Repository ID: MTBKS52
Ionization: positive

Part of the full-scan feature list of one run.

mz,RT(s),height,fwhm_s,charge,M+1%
637.643,916,1.1e1,5,-,-
286.914,916,2.9e1,4,-,-
662.650,916,1.9e1,4,-,-
565.566,916,1.6e1,4,-,-
568.587,916,1.6e1,3,-,-
114.017,917,2.9e1,24,-,-
313.281,917,1.9e1,3,-,-
496.492,917,1.9e1,4,-,-
574.538,917,1.8e1,4,-,-
613.549,917,1.1e1,6,-,-
109.524,917,1.1e1,4,-,-
112.963,917,7.8e0,4,-,-
567.545,917,1.2e1,7,-,-
470.479,917,1.0e1,6,-,-
451.792,917,9.1e0,4,-,-
520.147,918,3.2e1,4,-,-
302.899,918,1.4e1,9,-,-
564.557,918,3.3e1,4,-,-
537.154,918,2.7e1,3,-,-
510.505,918,2.6e1,4,1,46
521.142,918,2.4e1,4,-,-
608.620,918,2.3e1,8,-,-
525.522,918,1.6e1,5,-,-
577.577,918,1.4e1,4,-,-
690.683,918,1.2e1,4,-,-
111.693,918,8.8e0,7,-,-
117.962,919,2.5e1,7,-,-
520.494,919,1.9e1,4,-,-
630.607,919,1.5e1,4,-,-
593.273,919,1.5e1,4,-,-
427.307,919,1.3e1,4,-,-
136.027,919,8.3e0,3,-,-
111.685,919,6.7e0,5,-,-
285.913,919,1.1e1,5,-,-
592.590,920,2.0e1,8,-,-
113.965,920,1.8e1,6,-,-
506.471,920,1.2e1,3,-,-
578.570,920,3.4e1,7,-,-
662.640,920,1.7e1,6,-,-
563.538,920,1.7e1,8,-,-
636.653,921,2.2e1,3,-,-
650.654,921,1.9e1,4,-,-
504.466,921,8.1e0,3,-,-
538.540,921,2.1e1,3,-,-
579.585,921,1.6e1,5,-,-
555.575,921,1.1e1,4,-,-
566.564,922,3.1e1,7,-,-
588.548,922,2.8e1,4,-,-
676.671,922,2.3e1,5,-,-
618.600,922,2.2e1,6,-,-
510.513,922,1.8e1,4,-,-
137.966,922,1.6e1,6,-,-
523.502,922,1.4e1,3,-,-
240.892,922,8.1e0,4,-,-
443.344,922,7.1e0,3,-,-
138.984,922,2.8e1,4,-,-
553.547,922,1.5e1,6,-,-
247.881,922,1.5e1,3,-,-
182.192,922,1.3e1,17,-,-
149.028,922,1.0e1,6,-,-
556.571,922,7.4e0,4,-,-
142.995,923,2.7e1,5,-,-
590.571,923,2.3e1,6,-,-
183.971,923,1.5e1,5,-,-
699.604,923,6.1e0,5,-,-
157.081,923,5.1e0,5,-,-
632.608,923,2.8e1,9,-,-
622.632,923,2.8e1,8,-,-
494.808,923,2.4e1,5,-,-
492.459,923,1.2e1,6,-,-
580.594,924,2.5e1,5,-,-
496.491,924,2.0e1,3,-,-
286.910,924,2.7e1,11,-,-
715.204,924,1.7e1,6,-,-
562.534,925,2.9e1,7,-,-
526.538,925,2.5e1,5,-,-
540.560,925,2.4e1,4,-,-
576.560,925,2.4e1,6,-,-
507.273,925,1.7e1,5,-,-
156.987,925,1.1e1,6,-,-
131.529,925,6.1e0,7,-,-
551.528,925,2.1e1,11,-,-
185.997,925,1.8e1,5,-,-
577.538,925,1.3e1,5,-,-
672.622,925,1.1e1,5,-,-
497.492,925,9.1e0,8,-,-
643.594,925,9.1e0,5,-,-
732.742,925,5.1e0,6,-,-
165.993,926,3.5e1,12,-,-
630.597,926,2.5e1,4,-,-
100.961,926,1.8e1,17,-,-
660.646,926,1.4e1,5,-,-
113.517,926,1.3e1,4,-,-
188.985,926,9.1e0,6,-,-
111.279,926,8.6e0,5,-,-
548.525,926,3.2e1,14,-,-
927.252,926,1.5e1,7,-,-
645.628,926,1.4e1,5,-,-
494.470,926,1.4e1,5,-,-
183.965,926,1.2e1,3,-,-
